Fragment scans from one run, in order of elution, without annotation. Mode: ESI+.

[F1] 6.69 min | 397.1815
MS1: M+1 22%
70.067 [4]
72.047 [4]
97.031 [3]
100.078 [100]
116.073 [3]
120.048 [9]
121.054 [7]
127.090 [1]
130.052 [3]
134.030 [3]
136.066 [9]
145.034 [3]
150.028 [3]
153.986 [1]
195.127 [3]
203.112 [3]
250.103 [8]
265.063 [3]
270.116 [7]
298.109 [4]
300.171 [5]
307.079 [3]

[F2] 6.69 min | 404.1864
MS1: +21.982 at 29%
42.043 [15]
70.066 [38]
72.086 [8]
84.084 [15]
93.086 [8]
100.076 [38]
104.109 [92]
112.039 [15]
120.050 [23]
127.859 [8]
129.105 [15]
132.068 [8]
133.104 [8]
178.052 [15]
229.126 [49]
236.146 [15]
250.141 [15]
254.163 [15]
258.123 [100]
266.109 [15]
382.241 [15]
386.207 [23]

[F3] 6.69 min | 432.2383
45.037 [7]
70.069 [14]
89.064 [14]
104.110 [14]
115.091 [14]
122.078 [14]
129.108 [28]
154.082 [7]
157.102 [7]
158.099 [7]
175.121 [35]
186.134 [14]
194.107 [14]
202.082 [14]
229.133 [14]
240.113 [21]
258.117 [14]
269.130 [14]
286.162 [14]
308.099 [14]
311.091 [14]
432.236 [100]

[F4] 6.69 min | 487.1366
70.067 [15]
129.108 [7]
140.012 [4]
152.042 [15]
155.083 [4]
168.018 [4]
179.056 [11]
189.046 [4]
226.158 [100]
233.068 [7]
244.136 [7]
283.196 [7]
308.104 [19]
323.098 [7]
340.086 [7]
343.245 [35]
368.035 [7]
370.228 [26]
388.229 [11]
400.267 [11]
432.245 [7]
469.299 [15]

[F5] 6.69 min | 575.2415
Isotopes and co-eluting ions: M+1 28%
70.064 [2]
103.867 [2]
149.131 [2]
152.035 [2]
156.080 [2]
164.135 [2]
179.056 [2]
204.099 [2]
213.121 [2]
220.832 [2]
222.080 [2]
226.168 [5]
242.120 [2]
258.119 [2]
259.894 [2]
271.200 [2]
328.906 [5]
363.187 [5]
407.261 [7]
429.174 [5]
487.325 [5]
575.236 [100]

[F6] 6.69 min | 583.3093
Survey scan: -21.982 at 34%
40.045 [6]
68.954 [6]
105.040 [6]
143.889 [6]
183.149 [6]
192.887 [6]
211.773 [6]
213.150 [6]
221.913 [6]
233.111 [6]
251.107 [6]
287.109 [6]
291.128 [6]
300.127 [6]
307.382 [6]
313.851 [6]
315.706 [6]
320.114 [6]
321.100 [6]
321.886 [6]
575.239 [28]
583.309 [100]

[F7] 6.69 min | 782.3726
101.073 [8]
146.068 [8]
169.210 [8]
204.798 [8]
228.805 [8]
289.213 [8]
308.111 [8]
343.193 [8]
343.808 [8]
485.701 [8]
486.268 [8]
491.248 [8]
508.903 [8]
510.001 [8]
583.092 [8]
583.320 [23]
587.761 [8]
601.303 [15]
608.974 [8]
628.318 [8]
629.717 [8]
782.367 [100]

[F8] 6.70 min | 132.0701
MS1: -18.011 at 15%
42.038 [4]
43.056 [9]
44.052 [18]
45.025 [4]
48.065 [4]
54.004 [4]
56.050 [5]
57.056 [5]
57.960 [4]
58.069 [9]
59.049 [4]
61.941 [4]
62.930 [100]
63.055 [4]
66.967 [4]
68.052 [63]
69.076 [9]
73.043 [4]
81.010 [4]
86.063 [52]
87.057 [9]
90.055 [5]

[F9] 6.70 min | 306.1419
56.053 [7]
58.067 [7]
74.062 [100]
76.041 [12]
83.060 [5]
84.046 [91]
85.041 [20]
92.019 [14]
102.057 [5]
112.042 [20]
113.036 [11]
129.070 [10]
130.054 [72]
131.049 [32]
140.072 [6]
159.083 [35]
160.011 [11]
169.067 [5]
177.040 [47]
181.065 [14]
185.044 [8]
186.026 [10]

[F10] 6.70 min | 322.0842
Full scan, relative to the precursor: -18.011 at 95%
44.051 [16]
56.051 [21]
74.062 [30]
84.046 [100]
85.050 [16]
101.016 [10]
119.026 [10]
129.017 [10]
130.057 [26]
131.048 [16]
134.031 [10]
140.022 [10]
155.084 [16]
159.076 [10]
175.028 [10]
177.035 [10]
181.065 [16]
193.041 [10]
199.079 [10]
212.027 [10]
219.052 [10]
259.061 [10]

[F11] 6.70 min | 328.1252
57.073 [80]
70.069 [80]
88.040 [40]
98.982 [40]
110.074 [100]
142.048 [40]
152.042 [40]
155.086 [40]
156.084 [40]
171.083 [40]
191.053 [40]
199.082 [40]
209.058 [40]
212.139 [40]
231.098 [80]
239.073 [40]
254.144 [40]
264.130 [40]
266.082 [60]
283.101 [60]
292.117 [40]
328.126 [80]

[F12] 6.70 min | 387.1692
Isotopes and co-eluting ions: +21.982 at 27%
60.083 [2]
70.070 [4]
71.076 [1]
76.025 [1]
84.044 [1]
85.030 [1]
86.101 [11]
98.989 [2]
104.107 [4]
116.076 [1]
125.002 [7]
136.073 [2]
140.968 [1]
157.093 [1]
166.073 [1]
170.083 [1]
173.028 [1]
181.099 [1]
183.012 [1]
184.078 [100]
271.126 [2]
346.065 [2]

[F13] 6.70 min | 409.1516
42.993 [8]
46.906 [8]
53.039 [8]
58.933 [8]
81.036 [8]
86.097 [34]
94.036 [8]
112.026 [8]
129.878 [8]
146.988 [17]
179.035 [8]
180.105 [8]
181.112 [8]
183.130 [17]
184.078 [100]
189.980 [8]
195.130 [8]
208.098 [8]
226.077 [97]
329.110 [17]
350.080 [25]
368.032 [17]

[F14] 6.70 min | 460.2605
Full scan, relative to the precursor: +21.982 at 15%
84.082 [11]
129.107 [100]
135.950 [6]
142.084 [6]
152.045 [6]
152.162 [6]
153.064 [6]
169.105 [11]
175.123 [11]
198.136 [11]
199.080 [17]
216.143 [41]
226.073 [11]
244.180 [17]
267.156 [11]
308.094 [11]
309.165 [28]
327.177 [11]
345.193 [11]
368.038 [11]
442.263 [11]
460.258 [42]

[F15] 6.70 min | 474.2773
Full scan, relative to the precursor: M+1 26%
74.064 [3]
84.085 [5]
116.075 [3]
129.107 [100]
184.078 [19]
185.082 [7]
212.139 [3]
213.094 [4]
230.161 [25]
244.176 [3]
246.039 [6]
247.039 [4]
264.109 [6]
265.111 [21]
281.172 [5]
297.176 [3]
323.181 [20]
341.194 [12]
344.076 [21]
345.078 [45]
377.218 [5]
457.161 [4]

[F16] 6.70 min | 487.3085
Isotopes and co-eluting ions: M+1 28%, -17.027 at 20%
70.067 [27]
84.084 [18]
86.100 [18]
129.108 [51]
168.018 [18]
179.052 [18]
184.074 [18]
189.038 [18]
195.083 [18]
224.108 [18]
226.166 [100]
230.157 [35]
233.066 [27]
242.122 [27]
244.169 [18]
258.114 [18]
341.196 [27]
343.261 [27]
344.081 [35]
345.088 [44]
370.214 [27]
474.284 [44]

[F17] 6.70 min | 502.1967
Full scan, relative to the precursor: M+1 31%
129.099 [10]
151.058 [10]
154.183 [10]
165.892 [10]
183.082 [10]
186.203 [10]
189.088 [10]
193.063 [10]
199.116 [10]
206.041 [10]
208.065 [10]
209.835 [10]
215.062 [20]
226.132 [20]
243.046 [20]
258.053 [20]
369.012 [20]
399.083 [20]
415.167 [20]
484.181 [39]
487.300 [49]
502.191 [100]

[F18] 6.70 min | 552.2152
96.050 [33]
97.952 [33]
99.044 [33]
135.938 [33]
138.027 [33]
138.181 [33]
147.084 [33]
177.048 [33]
179.039 [33]
229.133 [67]
230.138 [100]
233.055 [33]
245.053 [33]
299.105 [33]
304.047 [33]
323.221 [33]
330.092 [33]
345.120 [33]
349.102 [33]
354.135 [33]
355.070 [33]
434.000 [100]

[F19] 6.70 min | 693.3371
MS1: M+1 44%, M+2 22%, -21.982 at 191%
41.979 [5]
63.994 [5]
98.984 [5]
101.116 [5]
115.913 [5]
127.118 [5]
131.974 [5]
160.819 [5]
182.907 [5]
190.901 [5]
223.061 [5]
224.257 [5]
229.126 [5]
246.028 [5]
276.867 [5]
308.096 [5]
317.982 [5]
322.146 [5]
552.210 [10]
552.328 [10]
675.138 [10]
693.334 [100]

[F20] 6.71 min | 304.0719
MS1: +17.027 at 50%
68.048 [1]
69.071 [1]
70.067 [100]
74.006 [1]
84.044 [8]
85.030 [1]
86.063 [4]
113.065 [1]
114.061 [1]
125.001 [1]
129.016 [4]
130.054 [3]
132.070 [8]
142.060 [1]
156.070 [4]
165.015 [2]
175.028 [5]
184.076 [3]
211.025 [3]
213.039 [2]
241.032 [3]
259.050 [2]

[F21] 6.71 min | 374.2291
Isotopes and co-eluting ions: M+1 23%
42.023 [8]
46.066 [17]
70.067 [8]
87.054 [17]
115.088 [17]
122.165 [8]
133.032 [8]
136.063 [34]
142.933 [8]
146.192 [8]
154.869 [8]
156.071 [8]
212.111 [17]
215.122 [17]
225.037 [17]
237.110 [25]
253.108 [17]
270.116 [17]
287.149 [17]
312.153 [17]
329.173 [17]
374.227 [100]

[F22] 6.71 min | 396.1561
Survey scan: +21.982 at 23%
65.039 [2]
72.080 [2]
76.024 [1]
84.046 [2]
92.049 [4]
102.058 [2]
116.034 [1]
118.073 [1]
120.048 [100]
122.942 [1]
130.880 [1]
134.047 [1]
135.960 [1]
136.069 [1]
137.002 [1]
141.032 [1]
143.141 [1]
146.032 [1]
168.067 [2]
195.087 [2]
214.076 [8]
259.106 [5]

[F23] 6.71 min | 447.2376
46.067 [12]
54.022 [6]
85.104 [6]
85.944 [6]
99.117 [12]
115.087 [6]
120.051 [12]
123.846 [6]
129.105 [6]
140.082 [6]
142.023 [6]
149.023 [12]
168.047 [6]
171.037 [12]
175.127 [6]
259.102 [12]
273.129 [12]
314.197 [12]
332.199 [31]
360.159 [19]
429.223 [12]
447.239 [100]

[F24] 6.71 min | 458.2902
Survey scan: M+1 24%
70.067 [5]
84.035 [5]
112.091 [15]
116.073 [15]
126.061 [5]
127.087 [5]
129.105 [47]
130.052 [5]
157.118 [10]
209.086 [10]
226.130 [15]
237.136 [10]
244.165 [15]
302.178 [19]
346.034 [19]
353.253 [10]
371.256 [10]
399.244 [15]
432.865 [10]
441.256 [19]
447.248 [10]
458.294 [100]

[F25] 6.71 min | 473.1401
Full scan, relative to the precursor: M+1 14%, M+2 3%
81.036 [4]
86.098 [1]
184.080 [23]
246.037 [13]
264.107 [30]
344.079 [100]

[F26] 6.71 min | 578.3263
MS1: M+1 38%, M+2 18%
70.070 [4]
81.034 [6]
126.062 [7]
138.060 [4]
139.914 [2]
140.114 [2]
144.069 [2]
159.124 [2]
166.047 [2]
184.078 [60]
186.082 [7]
187.120 [6]
189.137 [20]
204.101 [7]
246.035 [20]
264.109 [30]
286.188 [12]
344.081 [100]
362.098 [4]
375.236 [14]
389.115 [4]
473.283 [4]

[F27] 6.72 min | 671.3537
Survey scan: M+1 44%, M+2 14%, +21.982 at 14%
72.086 [8]
84.049 [8]
144.177 [4]
148.006 [4]
148.194 [4]
162.121 [4]
169.105 [4]
175.166 [4]
186.095 [4]
187.109 [8]
189.125 [4]
204.095 [8]
266.164 [4]
271.777 [4]
300.178 [20]
349.076 [8]
375.258 [8]
468.258 [65]
503.256 [31]
578.276 [8]
600.321 [8]
671.353 [100]

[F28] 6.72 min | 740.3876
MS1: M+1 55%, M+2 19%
161.837 [7]
168.067 [7]
181.065 [7]
181.945 [7]
186.084 [14]
187.118 [14]
189.127 [28]
204.095 [21]
244.048 [7]
270.989 [7]
276.157 [7]
286.188 [21]
300.151 [7]
334.146 [7]
348.123 [7]
366.155 [100]
375.244 [35]
468.261 [21]
489.278 [14]
578.320 [47]
651.345 [14]
671.342 [28]

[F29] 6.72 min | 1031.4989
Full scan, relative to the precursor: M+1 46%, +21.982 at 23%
189.133 [3]
204.093 [15]
268.068 [2]
274.101 [2]
286.193 [2]
292.115 [11]
366.147 [12]
375.241 [25]
390.194 [2]
454.185 [2]
489.281 [10]
560.300 [2]
578.327 [100]
579.324 [2]
651.334 [4]
657.259 [40]
722.389 [2]
740.385 [32]
836.062 [2]
942.449 [3]
1013.477 [2]
1031.497 [75]

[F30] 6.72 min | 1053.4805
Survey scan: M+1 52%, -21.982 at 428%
189.127 [3]
220.216 [3]
226.046 [6]
270.196 [3]
292.112 [3]
295.349 [3]
318.986 [3]
323.290 [3]
335.780 [3]
366.153 [6]
375.247 [14]
405.813 [3]
423.368 [3]
489.278 [6]
578.313 [38]
657.255 [14]
740.377 [14]
762.335 [9]
810.313 [6]
929.641 [6]
1031.506 [23]
1053.491 [100]

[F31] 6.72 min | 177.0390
42.034 [9]
47.989 [9]
55.022 [17]
58.033 [17]
59.056 [9]
70.069 [60]
71.071 [100]
74.007 [17]
78.993 [9]
83.005 [9]
85.045 [26]
87.066 [17]
90.123 [9]
91.057 [9]
98.041 [9]
113.077 [9]
114.081 [17]
114.903 [9]
115.064 [9]
134.105 [26]
142.148 [9]
160.088 [17]

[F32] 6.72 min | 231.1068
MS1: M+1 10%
70.066 [100]

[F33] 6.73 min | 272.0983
43.054 [4]
49.926 [4]
57.032 [4]
67.043 [9]
70.067 [62]
75.028 [13]
77.980 [4]
87.902 [4]
95.064 [9]
123.060 [13]
125.072 [9]
151.056 [74]
152.082 [13]
153.070 [100]
165.995 [9]
167.087 [9]
168.015 [9]
169.071 [42]
171.087 [9]
179.051 [22]
181.983 [9]
197.061 [42]

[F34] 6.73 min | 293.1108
42.036 [1]
56.050 [2]
60.045 [2]
74.061 [6]
86.062 [10]
88.042 [8]
102.057 [3]
104.073 [2]
114.058 [15]
132.070 [100]
160.067 [49]

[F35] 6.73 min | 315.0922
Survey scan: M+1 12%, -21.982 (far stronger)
42.035 [1]
56.049 [3]
60.043 [2]
70.070 [3]
74.063 [5]
76.988 [1]
84.045 [1]
86.064 [12]
88.042 [15]
95.063 [1]
101.047 [1]
102.054 [5]
104.073 [2]
104.984 [1]
109.113 [1]
114.055 [16]
132.070 [100]
160.065 [43]
182.063 [2]
247.112 [2]
257.084 [3]
315.088 [7]

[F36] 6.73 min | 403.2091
52.981 [10]
70.065 [52]
84.081 [31]
100.041 [21]
102.056 [52]
122.013 [10]
129.030 [10]
130.068 [10]
133.089 [10]
136.070 [31]
147.116 [21]
149.028 [21]
151.048 [10]
156.082 [10]
158.094 [31]
165.961 [10]
175.124 [52]
269.138 [42]
274.895 [21]
304.168 [21]
391.212 [21]
403.211 [100]

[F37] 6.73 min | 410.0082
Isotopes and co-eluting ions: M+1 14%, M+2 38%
72.961 [4]
81.043 [4]
87.044 [4]
95.128 [4]
112.920 [8]
130.056 [4]
136.070 [15]
193.077 [8]
197.990 [15]
216.003 [11]
225.997 [100]
227.083 [8]
240.004 [8]
256.937 [11]
268.011 [8]
294.028 [8]
295.978 [8]
312.024 [15]
322.184 [8]
330.044 [8]
403.205 [11]
410.009 [94]

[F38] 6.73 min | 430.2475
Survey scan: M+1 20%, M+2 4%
60.043 [2]
84.081 [10]
97.040 [2]
112.054 [2]
116.075 [6]
122.074 [2]
129.105 [100]
136.061 [3]
141.107 [2]
156.070 [2]
168.120 [2]
169.102 [3]
173.102 [2]
186.126 [71]
244.174 [3]
267.154 [6]
279.157 [7]
297.169 [25]
315.180 [3]
333.192 [3]
410.006 [3]
430.247 [23]

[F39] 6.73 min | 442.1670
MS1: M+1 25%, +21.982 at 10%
70.066 [5]
73.028 [5]
84.084 [5]
117.090 [5]
127.046 [2]
129.104 [12]
130.060 [2]
136.066 [5]
141.104 [5]
148.061 [2]
152.006 [2]
162.061 [2]
169.064 [2]
186.132 [18]
225.096 [7]
226.080 [10]
274.113 [5]
292.120 [10]
295.099 [100]
297.159 [7]
327.176 [5]
430.180 [5]

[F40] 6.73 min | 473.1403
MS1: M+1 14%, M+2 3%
81.035 [3]
104.112 [1]
184.080 [21]
246.040 [12]
264.110 [34]
344.079 [100]

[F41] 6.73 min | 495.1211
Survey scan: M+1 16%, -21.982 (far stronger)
70.064 [5]
81.033 [7]
86.100 [5]
97.033 [2]
104.096 [2]
129.099 [2]
130.012 [2]
134.040 [2]
136.063 [5]
137.045 [2]
169.117 [2]
184.075 [14]
206.063 [2]
225.793 [2]
235.061 [2]
246.042 [17]
264.108 [39]
268.016 [7]
306.980 [18]
344.079 [100]
366.062 [21]
495.128 [5]

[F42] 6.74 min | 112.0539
42.036 [20]
43.029 [40]
47.961 [20]
48.967 [17]
52.019 [17]
55.025 [17]
56.014 [17]
56.922 [17]
57.024 [17]
58.056 [17]
59.025 [17]
61.072 [17]
62.005 [20]
63.975 [20]
67.033 [20]
67.881 [17]
68.018 [20]
69.048 [17]
78.896 [17]
94.046 [20]
95.026 [100]
112.056 [20]

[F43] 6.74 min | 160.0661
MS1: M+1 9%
42.038 [8]
43.021 [8]
44.049 [8]
55.057 [8]
56.053 [8]
59.049 [8]
60.079 [15]
62.009 [8]
68.051 [23]
70.067 [8]
71.071 [15]
72.080 [15]
73.012 [8]
79.054 [8]
82.069 [8]
83.051 [8]
86.010 [8]
87.029 [15]
88.019 [8]
100.078 [100]
101.061 [23]
114.045 [23]

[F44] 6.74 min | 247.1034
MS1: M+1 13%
56.049 [4]
70.066 [3]
84.046 [4]
85.029 [3]
86.007 [3]
100.045 [2]
102.057 [2]
112.042 [2]
129.105 [2]
130.057 [2]
136.065 [100]
146.050 [3]
148.064 [5]
157.058 [2]
162.078 [2]
165.073 [2]
174.082 [2]
176.060 [3]
202.086 [2]
229.095 [2]
247.106 [2]

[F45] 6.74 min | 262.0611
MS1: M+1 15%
60.082 [9]
70.066 [9]
71.076 [12]
84.048 [9]
86.097 [41]
87.045 [6]
100.021 [3]
104.109 [6]
108.025 [3]
114.042 [6]
116.077 [6]
126.061 [3]
130.092 [3]
136.066 [9]
142.035 [6]
158.955 [9]
166.956 [12]
182.099 [6]
184.970 [100]
202.986 [9]
244.062 [6]
253.840 [6]

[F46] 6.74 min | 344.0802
53.048 [5]
62.964 [5]
71.073 [9]
81.035 [100]
84.083 [5]
86.096 [14]
88.041 [9]
89.060 [9]
95.060 [5]
97.032 [5]
98.985 [34]
107.056 [5]
109.099 [5]
138.059 [9]
166.071 [9]
184.078 [69]
184.976 [14]
244.049 [9]
264.114 [51]
285.915 [9]
298.117 [9]
327.097 [19]

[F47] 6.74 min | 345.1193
44.051 [13]
56.050 [3]
62.061 [3]
70.066 [30]
72.045 [3]
81.040 [3]
84.050 [3]
98.985 [3]
110.062 [6]
112.081 [4]
116.074 [3]
127.090 [46]
128.076 [3]
134.048 [3]
136.066 [7]
138.059 [3]
155.087 [6]
156.066 [19]
168.013 [3]
173.099 [100]
174.076 [3]
181.987 [3]

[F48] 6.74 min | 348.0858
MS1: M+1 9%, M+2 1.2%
97.032 [5]
136.066 [100]

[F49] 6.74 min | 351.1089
97.031 [4]
119.037 [1]
136.066 [100]
137.068 [1]

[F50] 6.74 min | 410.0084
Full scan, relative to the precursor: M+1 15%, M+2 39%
47.013 [4]
76.025 [4]
81.018 [4]
85.031 [4]
97.039 [4]
119.037 [4]
136.065 [27]
137.060 [9]
140.081 [4]
146.024 [4]
188.921 [9]
197.996 [22]
216.003 [9]
225.995 [100]
256.955 [9]
268.011 [9]
274.944 [9]
294.018 [37]
295.978 [17]
312.037 [13]
330.026 [13]
410.006 [81]

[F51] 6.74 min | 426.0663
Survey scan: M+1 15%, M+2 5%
97.031 [10]
136.065 [100]

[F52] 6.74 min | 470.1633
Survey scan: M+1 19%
76.024 [5]
97.031 [14]
110.064 [3]
119.036 [5]
128.076 [3]
130.051 [9]
136.066 [100]
179.060 [9]
192.075 [5]
208.065 [31]
226.076 [5]
238.079 [16]
243.046 [6]
245.069 [6]
256.089 [13]
269.075 [5]
274.106 [8]
291.074 [9]
311.077 [6]
386.119 [28]
416.130 [5]
434.141 [9]

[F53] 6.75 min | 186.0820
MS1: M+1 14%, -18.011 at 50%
43.022 [12]
53.043 [8]
55.056 [16]
56.051 [8]
68.051 [8]
69.035 [40]
70.065 [12]
72.046 [8]
80.052 [8]
81.037 [16]
82.065 [8]
83.015 [27]
84.046 [40]
96.049 [100]
97.035 [16]
98.065 [22]
100.989 [8]
102.999 [8]
109.032 [23]
126.061 [62]
138.060 [98]
144.071 [36]

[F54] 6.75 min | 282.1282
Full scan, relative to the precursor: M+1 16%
43.021 [4]
56.050 [10]
69.031 [8]
74.061 [100]
81.035 [8]
84.049 [8]
85.030 [41]
87.045 [6]
96.054 [6]
97.032 [6]
98.061 [14]
99.083 [6]
102.060 [31]
110.061 [8]
116.075 [6]
120.070 [65]
126.056 [6]
127.041 [10]
138.059 [10]
144.067 [10]
156.071 [6]
246.099 [8]

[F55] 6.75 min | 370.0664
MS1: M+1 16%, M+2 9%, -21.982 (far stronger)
56.053 [5]
64.980 [3]
74.061 [5]
84.049 [3]
86.094 [3]
97.032 [8]
102.056 [8]
110.069 [3]
119.014 [37]
120.077 [3]
120.971 [58]
121.091 [3]
127.044 [3]
136.071 [15]
158.048 [100]
175.993 [5]
232.097 [5]
235.007 [17]
250.101 [24]
256.008 [5]
272.076 [5]
370.065 [8]

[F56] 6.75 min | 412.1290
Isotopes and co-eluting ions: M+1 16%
104.109 [100]
125.003 [4]
130.057 [6]
142.037 [10]
152.073 [6]
158.049 [4]
162.030 [5]
170.032 [6]
179.054 [4]
184.078 [18]
188.096 [4]
216.098 [29]
228.000 [6]
234.105 [9]
240.108 [4]
245.066 [4]
258.119 [17]
291.073 [5]
314.025 [4]
320.086 [4]
394.110 [5]
412.134 [8]

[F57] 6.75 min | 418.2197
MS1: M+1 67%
70.066 [33]
104.107 [100]
112.042 [67]
115.087 [33]
123.087 [33]
124.999 [33]
130.023 [33]
142.037 [33]
155.009 [33]
170.026 [33]
175.125 [67]
181.121 [33]
184.080 [33]
197.107 [67]
204.083 [33]
215.120 [67]
216.106 [33]
226.101 [33]
227.063 [33]
272.148 [67]
394.119 [67]
400.202 [100]

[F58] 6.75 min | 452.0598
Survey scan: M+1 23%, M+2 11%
67.092 [2]
84.049 [2]
97.031 [3]
99.043 [2]
111.027 [2]
126.059 [6]
136.065 [100]
137.066 [6]
138.064 [6]
144.069 [5]
148.064 [3]
157.069 [2]
168.071 [2]
186.082 [6]
204.093 [3]
208.075 [3]
231.118 [3]
249.118 [6]
298.996 [6]
316.993 [3]
418.234 [3]
452.058 [5]

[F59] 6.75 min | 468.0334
41.022 [2]
48.027 [2]
65.015 [2]
76.003 [2]
77.075 [2]
78.074 [2]
97.026 [3]
98.113 [2]
113.963 [2]
119.016 [3]
120.971 [5]
136.066 [100]
158.048 [9]
173.102 [2]
179.036 [2]
235.003 [5]
250.101 [3]
348.090 [25]
368.939 [3]
370.071 [24]
386.042 [5]
408.025 [5]

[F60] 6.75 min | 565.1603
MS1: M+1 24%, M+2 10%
76.040 [2]
130.052 [2]
177.039 [19]
209.058 [4]
211.027 [15]
226.088 [7]
231.053 [18]
235.025 [10]
243.051 [3]
258.065 [27]
260.076 [20]
265.042 [5]
286.039 [10]
290.041 [4]
333.074 [14]
361.080 [36]
436.111 [100]
490.124 [85]
502.129 [3]
547.149 [3]
548.129 [3]
565.158 [29]

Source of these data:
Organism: Homo sapiens
Acquired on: ABI Sciex 6600 TripleTOF
Preparation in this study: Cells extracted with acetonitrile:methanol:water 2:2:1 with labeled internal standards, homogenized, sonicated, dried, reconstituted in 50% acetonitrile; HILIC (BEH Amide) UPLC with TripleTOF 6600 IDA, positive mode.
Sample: strain: MCF-7; genotype: YEATS8 knockdown; material: breast cancer cells; chromatography: Reversed phase; ACQUITY UPLC BEH Amide (100 x 2.1mm,1.7um)
Study: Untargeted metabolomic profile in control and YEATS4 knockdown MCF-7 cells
